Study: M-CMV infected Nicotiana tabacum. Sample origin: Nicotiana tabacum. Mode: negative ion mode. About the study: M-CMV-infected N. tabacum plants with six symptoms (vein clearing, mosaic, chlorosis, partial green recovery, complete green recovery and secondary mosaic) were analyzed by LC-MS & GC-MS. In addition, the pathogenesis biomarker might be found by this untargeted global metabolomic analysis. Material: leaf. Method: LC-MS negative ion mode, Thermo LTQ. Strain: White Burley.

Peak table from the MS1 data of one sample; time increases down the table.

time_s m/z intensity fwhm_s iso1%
350 748.4 1.5e4 6 -
350 761.7 1.3e4 48 -
350 418.5 7.0e3 4 -
350 781.5 6.5e3 5 -
350 847.7 6.5e3 4 69
350 777.7 6.0e3 4 -
351 401.0 8.1e5 3 18
351 714.6 2.0e4 3 -
351 399.3 2.0e4 3 -
351 186.2 1.6e4 58 -
351 384.6 1.2e4 2 -
351 671.5 1.1e4 4 63
351 689.0 8.3e3 4 -
351 432.2 7.7e3 3 -
351 283.4 6.8e5 4 20
351 357.1 4.8e5 4 21
351 90.9 1.7e5 4 5
351 135.0 1.5e5 4 5
351 715.2 1.4e5 3 38
351 717.7 3.4e4 14 50
351 375.1 2.2e4 4 25
351 703.3 1.5e4 4 36
351 821.7 1.3e4 7 53
351 385.2 1.1e4 3 -
351 433.1 1.0e4 2 -
351 670.7 8.7e3 5 -
351 398.0 5.8e3 3 -
351 400.3 1.3e5 4 -
351 721.7 1.9e4 6 39
351 689.4 9.3e3 4 -
351 779.6 7.0e3 19 63
351 782.6 5.8e3 12 -
352 808.2 1.2e4 2 56
352 512.7 7.1e3 1 -
352 485.4 6.9e3 6 35
352 759.1 5.7e3 4 -
352 745.3 4.4e5 4 40
352 807.8 1.0e4 7 -
353 499.5 1.1e4 2 -
353 737.7 7.5e3 12 -
354 873.1 6.6e3 4 -
354 720.9 6.3e3 12 -
354 559.7 3.0e4 37 -
355 513.3 4.7e4 6 35
355 297.4 1.1e4 2 14
355 480.5 1.3e5 2 34
355 744.7 7.5e4 4 -
355 542.3 1.5e4 2 -
355 570.1 1.3e4 2 33
355 695.6 1.2e4 11 -
355 556.3 9.2e3 1 -
355 696.7 9.0e3 4 -
356 279.4 1.3e4 3 -
356 353.0 1.3e4 2 -
356 909.3 6.4e3 5 54
356 397.4 1.1e4 3 -
357 173.0 1.6e4 48 -
357 541.7 6.0e3 5 -
357 743.6 8.9e4 5 -
357 383.4 1.5e4 2 31
358 527.5 5.5e4 2 34
358 599.4 1.7e4 2 38
359 405.5 8.9e3 23 -
359 837.6 1.1e5 3 47
360 279.4 1.4e4 3 23
360 397.0 1.1e4 2 39
360 353.2 1.1e4 4 34
360 423.5 6.4e3 4 -
361 693.5 6.1e4 4 41
361 777.5 9.6e3 16 -
361 409.4 5.7e3 2 -
362 777.0 9.1e3 4 -
362 907.4 9.5e3 4 58
362 350.7 8.8e3 2 29
362 875.7 7.5e3 41 -
363 741.5 5.9e4 4 39
364 817.7 1.3e5 8 46
365 719.7 8.2e3 31 -
366 311.4 4.7e4 2 22
366 254.7 7.3e3 4 -
368 815.7 3.0e5 4 42
368 372.9 8.5e4 2 -
368 329.1 4.6e4 2 18
368 135.0 1.8e4 3 -
368 922.8 1.1e4 4 -
368 938.5 2.6e4 10 -
369 936.7 8.4e3 6 -
369 937.5 3.3e4 10 -
369 667.5 8.7e3 5 -
370 707.7 9.2e3 3 -
370 787.6 1.7e4 3 49
370 941.3 5.8e3 7 -
371 831.1 5.9e3 7 -
371 280.4 7.0e3 2 -
373 255.3 6.4e5 2 16
373 372.9 5.3e5 2 20
373 329.1 3.9e5 2 18
373 90.9 1.8e5 2 5
373 135.0 1.6e5 2 5
373 659.3 1.2e5 2 -
373 372.1 9.2e4 3 -
373 747.6 4.5e4 3 42
373 347.5 3.5e4 50 -
373 941.5 9.4e3 7 64
373 714.7 8.8e3 4 39
373 845.7 8.7e3 3 85
373 327.6 7.4e3 2 -
373 643.2 5.9e3 2 -
373 909.6 5.8e3 9 -
373 733.8 5.8e3 3 45
374 923.6 4.3e4 11 70
374 707.6 1.5e4 2 57
374 753.4 1.1e4 5 -
374 833.7 1.4e4 22 -
374 683.6 7.5e3 3 48
374 935.4 6.9e3 5 -
374 909.3 6.1e3 3 77
374 913.4 2.1e4 5 55
376 144.9 2.9e4 12 -
387 102.0 6.2e3 47 -
